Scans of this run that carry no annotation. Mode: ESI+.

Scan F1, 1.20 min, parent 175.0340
**large [30-100%]** 146.0598
**medium [5-30%]** 147.0632; 175.0342

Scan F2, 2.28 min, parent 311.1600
**large [30-100%]** 211.1082; 311.1577
**small [0-5%]** 84.0808; 143.8503

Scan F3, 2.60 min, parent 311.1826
**large [30-100%]** 66.9212; 107.0848; 190.8891; 293.1696

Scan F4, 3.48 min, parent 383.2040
**large [30-100%]** 383.2049
**medium [5-30%]** 92.1103; 168.8632; 226.0464; 250.2095

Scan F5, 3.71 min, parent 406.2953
**large [30-100%]** 406.2986
**medium [5-30%]** 88.1115; 309.7144; 388.2848

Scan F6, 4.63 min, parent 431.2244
**large [30-100%]** 431.2249
**medium [5-30%]** 81.0699; 95.0855; 147.1167; 159.1164; 413.3051

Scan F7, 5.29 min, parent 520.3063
**large [30-100%]** 520.3070
**medium [5-30%]** 50.6003; 87.0042; 145.1333; 426.6109

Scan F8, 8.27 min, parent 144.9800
**large [30-100%]** 121.9661
**medium [5-30%]** 62.9294; 103.9556
**small [0-5%]** 144.9821

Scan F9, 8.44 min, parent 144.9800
**large [30-100%]** 121.9660
**medium [5-30%]** 62.9294; 103.9555
**small [0-5%]** 120.9647; 144.9818

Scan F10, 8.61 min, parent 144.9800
**large [30-100%]** 121.9661
**medium [5-30%]** 62.9294; 103.9555
**small [0-5%]** 120.9650; 144.9818

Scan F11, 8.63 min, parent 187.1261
**large [30-100%]** 88.0216; 122.9644; 187.1228
**medium [5-30%]** 83.0859; 145.9804

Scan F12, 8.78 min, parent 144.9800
**large [30-100%]** 121.9660
**medium [5-30%]** 62.9294; 103.9555
**small [0-5%]** 120.9646; 144.9818

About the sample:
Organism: Rattus norvegicus
Instrument: Q Exactive
Extract: 50% MeOH
Method: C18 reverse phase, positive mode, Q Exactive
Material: cecum
Setting: site MI
Dataset: CMI - SEED - Cecum Metabolomics
